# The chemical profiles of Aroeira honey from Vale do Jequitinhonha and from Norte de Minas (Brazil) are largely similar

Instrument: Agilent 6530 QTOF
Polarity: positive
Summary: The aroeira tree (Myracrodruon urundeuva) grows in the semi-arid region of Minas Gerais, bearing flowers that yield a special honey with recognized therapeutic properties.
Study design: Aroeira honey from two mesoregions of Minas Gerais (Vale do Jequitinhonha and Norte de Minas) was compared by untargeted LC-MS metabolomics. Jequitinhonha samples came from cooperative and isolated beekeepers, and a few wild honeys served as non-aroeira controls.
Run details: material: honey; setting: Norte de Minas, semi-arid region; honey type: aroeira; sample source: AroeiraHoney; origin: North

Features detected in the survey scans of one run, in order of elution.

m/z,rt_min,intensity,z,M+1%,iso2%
187.060,3.35,1.2e3,-,-,-
442.192,3.37,4.4e3,1,30,-
380.192,3.37,3.9e3,1,33,-
312.113,3.37,3.1e3,-,-,-
333.116,3.37,2.8e3,-,-,-
424.181,3.37,2.5e3,1,24,-
342.153,3.37,1.5e3,-,-,-
288.145,3.37,1.3e3,-,-,-
140.106,3.37,1.2e3,-,-,-
126.056,3.37,1.2e3,-,-,-
164.069,3.37,1.0e3,-,-,-
186.113,3.37,1.0e3,-,-,-
274.092,3.38,4.2e3,-,-,-
182.082,3.38,3.9e3,-,-,-
226.071,3.38,3.5e3,-,-,-
276.091,3.38,2.8e3,-,-,-
292.149,3.38,2.8e3,-,-,-
437.127,3.38,2.6e3,-,-,-
144.066,3.38,2.3e3,-,-,-
128.106,3.38,2.2e3,-,-,-
344.134,3.38,2.2e3,-,-,-
360.163,3.38,2.2e3,-,-,-
160.134,3.38,1.9e3,-,-,-
116.106,3.38,1.9e3,-,-,-
274.135,3.38,1.8e3,-,-,-
296.075,3.38,1.7e3,-,-,-
192.066,3.38,1.7e3,-,-,-
180.066,3.38,1.6e3,-,-,-
256.152,3.38,1.6e3,-,-,-
162.075,3.38,1.5e3,-,-,-
107.048,3.38,1.5e3,-,-,-
509.146,3.38,1.4e3,-,-,-
231.084,3.38,1.4e3,-,-,-
130.123,3.38,1.3e3,-,-,-
358.149,3.38,1.3e3,-,-,-
142.049,3.38,1.3e3,-,-,-
317.120,3.38,1.2e3,-,-,-
318.154,3.38,1.2e3,-,-,-
382.142,3.38,1.1e3,-,-,-
182.996,3.38,1.1e3,-,-,-
156.102,3.38,1.0e3,-,-,-
252.954,3.38,1.0e3,-,-,-
201.128,3.38,9.8e2,-,-,-
331.099,3.39,2.2e3,-,-,-
361.108,3.39,1.5e3,-,-,-
159.067,3.39,1.2e3,-,-,-
210.077,3.39,1.1e3,-,-,-
158.154,3.40,1.8e3,-,-,-
137.965,3.40,1.3e3,-,-,-
297.243,3.42,1.6e3,-,-,-
141.959,3.42,1.3e3,-,-,-
441.298,3.44,1.2e3,-,-,-
116.931,3.44,1.1e3,-,-,-
102.128,3.44,1.4e3,-,-,-
116.071,3.45,4.5e3,-,-,-
204.057,3.45,1.7e3,-,-,-
245.068,3.45,1.3e3,-,-,-
182.998,3.45,1.3e3,-,-,-
134.060,3.47,1.6e3,-,-,-
176.080,3.47,1.0e3,-,-,-
109.944,3.48,2.1e3,-,-,-
125.928,3.48,1.2e3,-,-,-
121.029,3.49,3.4e3,-,-,-
122.097,3.49,3.3e3,-,-,-
393.298,3.49,2.7e3,-,-,-
297.240,3.49,2.5e3,-,-,-
279.160,3.49,1.9e3,1,23,-
255.268,3.49,1.3e3,-,-,-
111.044,3.49,1.2e3,-,-,-
109.101,3.49,1.1e3,-,-,-
325.271,3.49,1.1e3,-,-,-
219.046,3.49,1.1e3,-,-,-
239.017,3.49,9.8e2,-,-,-
329.172,3.49,2.3e3,-,-,-
122.967,3.49,1.9e3,-,-,-
254.994,3.49,1.6e3,-,-,-
179.071,3.49,1.4e3,-,-,-
271.260,3.49,1.1e3,-,-,-
371.317,3.49,1.1e3,-,-,-
315.156,3.51,2.1e3,-,-,-
273.183,3.51,1.4e3,-,-,-
216.981,3.52,1.3e3,-,-,-
161.060,3.53,2.2e3,-,-,-
141.002,3.55,1.2e3,-,-,-
140.957,3.55,1.8e3,-,-,-
201.009,3.55,1.0e3,-,-,-
260.116,3.55,1.0e3,-,-,-
174.992,3.56,1.2e3,-,-,-
252.957,3.56,1.2e3,-,-,-
382.151,3.57,1.0e3,-,-,-
234.152,3.57,1.0e3,-,-,-
220.141,3.58,9.8e2,-,-,-
353.301,3.59,1.7e3,-,-,-
383.149,3.60,9.8e2,-,-,-
220.143,3.61,1.1e3,-,-,-
180.974,3.62,1.6e3,-,-,-
241.944,3.64,2.2e3,-,-,-
196.952,3.65,1.0e3,-,-,-
314.085,3.66,2.2e3,-,-,-
109.944,3.66,1.5e3,-,-,-
120.909,3.66,9.9e2,-,-,-
238.071,3.66,9.8e2,-,-,-
122.097,3.67,1.8e3,-,-,-
106.973,3.68,1.0e3,-,-,-
134.060,3.69,1.3e3,-,-,-
441.298,3.69,1.1e3,-,-,-
130.050,3.70,2.2e3,-,-,-
124.041,3.70,1.4e3,-,-,-
137.046,3.71,4.5e3,-,-,-
203.103,3.71,1.0e3,-,-,-
244.943,3.73,2.1e3,-,-,-
142.906,3.73,1.2e3,-,-,-
303.070,3.74,2.2e3,-,-,-
179.070,3.74,1.2e3,-,-,-
107.069,3.74,1.0e3,-,-,-
167.033,3.76,1.7e3,-,-,-
270.968,3.76,1.2e3,-,-,-
329.085,3.76,1.5e3,-,-,-
234.150,3.76,1.2e3,-,-,-
136.062,3.77,1.2e3,-,-,-
122.057,3.77,1.2e3,-,-,-
140.988,3.78,1.6e3,-,-,-
316.994,3.78,1.5e3,-,-,-
219.017,3.78,1.2e3,-,-,-
216.979,3.80,9.7e2,-,-,-
116.071,3.81,2.7e3,-,-,-
275.112,3.81,1.3e3,-,-,-
116.931,3.81,1.2e3,-,-,-
216.125,3.81,1.2e3,-,-,-
130.991,3.81,1.1e3,-,-,-
158.997,3.82,1.1e3,-,-,-
180.973,3.82,1.0e3,-,-,-
110.009,3.85,1.4e3,-,-,-
441.295,3.86,1.3e3,-,-,-
254.998,3.86,1.2e3,-,-,-
109.944,3.87,1.8e3,-,-,-
102.128,3.87,1.3e3,-,-,-
152.071,3.87,1.1e3,-,-,-
106.066,3.87,4.6e3,-,-,-
250.087,3.87,1.1e3,-,-,-
105.034,3.88,1.0e3,-,-,-
193.928,3.88,1.0e3,-,-,-
149.060,3.89,1.7e3,-,-,-
145.050,3.89,1.3e3,-,-,-
275.110,3.90,2.4e3,-,-,-
353.303,3.91,1.4e3,-,-,-
338.175,3.91,1.2e3,-,-,-
113.034,3.92,2.5e3,-,-,-
245.075,3.92,9.8e2,-,-,-
141.002,3.93,1.1e3,-,-,-
216.123,3.93,1.2e3,-,-,-
140.957,3.94,1.9e3,-,-,-
232.134,3.95,3.0e3,1,24,-
112.957,3.96,1.8e3,-,-,-
339.127,3.97,4.2e3,-,-,-
154.975,3.97,1.0e3,-,-,-
254.996,3.98,1.2e3,-,-,-
391.285,4.00,3.1e3,-,-,-
109.945,4.00,2.4e3,-,-,-
122.097,4.01,2.2e3,-,-,-
152.905,4.01,1.9e3,-,-,-
329.172,4.01,1.5e3,-,-,-
111.044,4.02,1.3e3,-,-,-
219.047,4.02,1.1e3,-,-,-
141.003,4.02,1.0e3,-,-,-
122.057,4.03,1.1e3,-,-,-
193.932,4.03,1.0e3,-,-,-
133.928,4.04,2.2e3,-,-,-
273.186,4.04,1.1e3,-,-,-
250.087,4.06,1.3e3,-,-,-
419.317,4.06,1.1e3,-,-,-
250.083,4.07,1.4e3,-,-,-
166.959,4.09,1.5e3,-,-,-
407.116,4.09,1.5e3,-,-,-
329.086,4.09,1.2e3,-,-,-
198.932,4.09,1.1e3,-,-,-
134.942,4.10,1.1e3,-,-,-
316.995,4.11,1.3e3,-,-,-
110.009,4.12,1.7e3,-,-,-
303.070,4.13,1.6e3,-,-,-
175.919,4.13,1.2e3,-,-,-
112.051,4.14,9.8e2,-,-,-
100.957,4.14,1.9e3,-,-,-
122.097,4.15,2.7e3,-,-,-
393.298,4.15,2.0e3,-,-,-
279.158,4.15,1.5e3,-,-,-
109.944,4.16,1.9e3,-,-,-
107.066,4.16,1.4e3,-,-,-
149.059,4.17,1.7e3,-,-,-
329.174,4.17,1.5e3,-,-,-
276.145,4.17,1.3e3,-,-,-
109.101,4.17,1.3e3,-,-,-
273.185,4.18,1.0e3,-,-,-
275.112,4.19,1.5e3,-,-,-
315.158,4.19,1.4e3,-,-,-
337.045,4.20,1.3e3,-,-,-
113.964,4.20,2.7e3,-,-,-
301.191,4.20,1.1e3,-,-,-
215.141,4.20,1.1e3,-,-,-
308.114,4.21,1.2e3,-,-,-
125.928,4.21,1.2e3,-,-,-
156.981,4.24,3.4e3,-,-,-
138.965,4.25,3.0e3,-,-,-
114.065,4.26,9.8e2,-,-,-
240.943,4.28,2.7e3,-,-,-
114.949,4.28,1.2e3,-,-,-
216.125,4.28,1.2e3,-,-,-
441.803,4.29,1.2e3,-,-,-
141.002,4.29,1.2e3,-,-,-
414.271,4.30,1.8e3,-,-,-
137.065,4.31,2.0e3,-,-,-
152.903,4.31,1.9e3,-,-,-
441.297,4.31,1.2e3,-,-,-
144.102,4.32,1.1e3,-,-,-
110.072,4.33,1.9e3,-,-,-
126.950,4.33,1.1e3,-,-,-
149.058,4.34,1.7e3,-,-,-
122.967,4.34,1.7e3,-,-,-
134.893,4.35,1.7e3,-,-,-
170.997,4.36,1.4e3,-,-,-
102.945,4.36,1.0e3,-,-,-
122.052,4.36,1.3e3,-,-,-
236.148,4.36,1.1e3,-,-,-
120.908,4.36,1.1e3,-,-,-
104.009,4.37,1.2e3,-,-,-
316.998,4.38,1.5e3,-,-,-
126.967,4.38,1.1e3,-,-,-
134.942,4.39,1.2e3,-,-,-
174.993,4.39,1.1e3,-,-,-
350.086,4.39,9.9e2,-,-,-
365.107,4.40,1.4e3,-,-,-
329.174,4.40,1.2e3,-,-,-
392.290,4.40,1.0e3,-,-,-
204.057,4.42,1.1e3,-,-,-
122.965,4.43,2.0e3,-,-,-
109.944,4.43,1.7e3,-,-,-
125.926,4.43,1.4e3,-,-,-
236.151,4.43,1.1e3,-,-,-
122.057,4.44,1.2e3,-,-,-
207.032,4.46,1.0e3,-,-,-
169.009,4.46,1.0e3,-,-,-
120.954,4.47,2.5e3,-,-,-
152.982,4.47,1.5e3,-,-,-
170.995,4.47,1.4e3,-,-,-
126.055,4.47,1.1e3,-,-,-
381.145,4.48,3.0e3,1,24,-
265.024,4.48,1.9e3,-,-,-
407.117,4.48,1.3e3,-,-,-
111.048,4.48,1.0e3,-,-,-
123.046,4.49,1.0e3,-,-,-
419.313,4.49,9.8e2,-,-,-
234.149,4.50,1.1e3,-,-,-
122.969,4.51,1.3e3,-,-,-
158.997,4.51,1.1e3,-,-,-
122.054,4.52,1.4e3,-,-,-
144.980,4.52,1.0e3,-,-,-
132.103,4.54,1.7e3,-,-,-
174.992,4.54,1.1e3,-,-,-
126.969,4.55,1.2e3,-,-,-
142.906,4.56,1.3e3,-,-,-
122.097,4.59,2.9e3,-,-,-
109.944,4.59,2.0e3,-,-,-
329.173,4.59,1.6e3,-,-,-
122.966,4.59,1.4e3,-,-,-
152.979,4.59,1.2e3,-,-,-
255.269,4.59,1.1e3,-,-,-
161.061,4.60,1.8e3,-,-,-
297.241,4.60,1.4e3,1,25,-
141.003,4.60,1.4e3,-,-,-
140.984,4.61,1.1e3,-,-,-
120.907,4.61,1.0e3,-,-,-
140.958,4.63,1.6e3,-,-,-
193.931,4.63,1.2e3,-,-,-
309.123,4.63,1.1e3,-,-,-
141.959,4.65,1.9e3,-,-,-
240.943,4.66,2.3e3,-,-,-
234.151,4.66,1.1e3,-,-,-
160.134,4.67,1.6e3,-,-,-
114.949,4.68,1.2e3,-,-,-
102.946,4.68,1.2e3,-,-,-
112.955,4.70,1.7e3,-,-,-
124.966,4.70,1.0e3,-,-,-
170.995,4.71,1.1e3,-,-,-
116.932,4.72,1.9e3,-,-,-
236.149,4.72,1.2e3,-,-,-
149.062,4.73,1.2e3,-,-,-
216.123,4.74,1.1e3,-,-,-
353.300,4.74,1.0e3,-,-,-
230.141,4.76,2.4e3,1,25,-
316.994,4.76,1.2e3,-,-,-
419.316,4.77,1.1e3,-,-,-
248.150,4.78,1.7e3,-,-,-
441.297,4.79,1.2e3,-,-,-
297.238,4.79,1.2e3,-,-,-
122.097,4.79,2.6e3,-,-,-
393.298,4.79,2.1e3,-,-,-
109.944,4.79,2.0e3,-,-,-
122.968,4.79,1.8e3,-,-,-
315.158,4.79,1.5e3,-,-,-
125.928,4.79,1.2e3,-,-,-
298.129,4.80,1.4e3,-,-,-
175.921,4.81,1.2e3,-,-,-
236.154,4.81,1.2e3,-,-,-
128.050,4.82,1.2e3,-,-,-
308.114,4.83,3.7e3,-,-,-
280.119,4.84,2.5e3,-,-,-
258.134,4.84,2.5e3,1,22,-
366.117,4.84,2.1e3,-,-,-
170.997,4.84,1.6e3,-,-,-
185.042,4.84,1.0e3,-,-,-
237.087,4.85,4.0e3,1,19,-
298.131,4.85,1.4e3,-,-,-
112.994,4.85,9.8e2,-,-,-
219.078,4.86,1.3e3,-,-,-
140.955,4.87,1.5e3,-,-,-
134.943,4.87,1.1e3,-,-,-
236.148,4.88,1.0e3,-,-,-
191.085,4.88,1.0e3,-,-,-
346.140,4.89,1.1e3,-,-,-
148.041,4.90,1.7e3,-,-,-
234.149,4.90,1.3e3,-,-,-
108.913,4.90,9.8e2,-,-,-
132.102,4.91,2.2e3,-,-,-
300.145,4.93,2.0e3,-,-,-
309.120,4.93,1.2e3,-,-,-
365.107,4.94,1.6e3,-,-,-
220.029,4.94,1.5e3,-,-,-
278.102,4.95,9.8e2,-,-,-
120.053,4.97,2.8e3,-,-,-
110.070,4.97,1.6e3,-,-,-
111.044,4.97,1.3e3,-,-,-
114.948,4.97,1.1e3,-,-,-
126.970,4.97,1.0e3,-,-,-
121.030,4.98,3.2e3,-,-,-
122.097,4.98,2.6e3,-,-,-
109.944,4.98,2.3e3,-,-,-
329.173,4.98,2.3e3,-,-,-
118.066,4.98,2.3e3,-,-,-
109.065,4.98,2.2e3,-,-,-
579.291,4.98,1.1e3,-,-,-
138.062,4.99,9.8e2,-,-,-
137.060,5.00,3.6e3,-,-,-
329.085,5.00,3.5e3,1,21,-
232.148,5.00,2.9e3,-,-,-
297.241,5.00,1.8e3,-,-,-
108.083,5.00,9.8e2,-,-,-
107.050,5.01,3.5e3,-,-,-
122.025,5.01,1.8e3,-,-,-
226.046,5.01,1.4e3,-,-,-
103.055,5.02,2.0e3,-,-,-
204.062,5.02,1.4e3,-,-,-
250.165,5.03,2.0e3,-,-,-
328.131,5.03,1.4e3,-,-,-
441.803,5.03,1.2e3,-,-,-
114.065,5.03,1.0e3,-,-,-
112.955,5.06,2.0e3,-,-,-
140.986,5.06,1.2e3,-,-,-
282.134,5.06,2.4e3,-,-,-
273.185,5.06,1.0e3,-,-,-
143.034,5.07,3.1e3,-,-,-
127.073,5.07,1.4e3,-,-,-
230.140,5.08,2.7e3,-,-,-
126.948,5.08,1.0e3,-,-,-
412.217,5.09,1.3e3,-,-,-
236.148,5.09,1.0e3,-,-,-
258.135,5.10,3.1e3,-,-,-
265.023,5.10,1.6e3,-,-,-
144.102,5.10,1.6e3,-,-,-
216.121,5.10,1.2e3,-,-,-
111.046,5.10,1.2e3,-,-,-
161.063,5.11,2.1e3,-,-,-
174.993,5.11,1.0e3,-,-,-
273.094,5.11,1.0e3,-,-,-
167.034,5.12,1.7e3,-,-,-
219.049,5.12,1.1e3,-,-,-
149.063,5.13,1.5e3,-,-,-
142.908,5.13,1.4e3,-,-,-
353.303,5.13,1.2e3,-,-,-
109.944,5.14,1.3e3,-,-,-
382.148,5.14,1.0e3,-,-,-
125.928,5.14,9.8e2,-,-,-
161.062,5.15,1.7e3,-,-,-
275.112,5.16,1.8e3,-,-,-
120.907,5.16,1.2e3,-,-,-
309.123,5.17,1.1e3,-,-,-
194.083,5.17,1.1e3,-,-,-
125.024,5.18,1.2e3,-,-,-
295.161,5.19,1.5e3,-,-,-
207.031,5.20,1.2e3,-,-,-
414.270,5.21,1.9e3,-,-,-
166.959,5.21,1.3e3,-,-,-
122.054,5.21,1.2e3,-,-,-
506.188,5.22,2.3e3,1,36,-
189.066,5.22,1.8e3,-,-,-
308.114,5.22,1.6e3,-,-,-
141.002,5.22,1.1e3,-,-,-
250.085,5.22,1.0e3,-,-,-
198.930,5.22,1.0e3,-,-,-
144.102,5.22,1.2e3,-,-,-
193.929,5.23,1.2e3,-,-,-
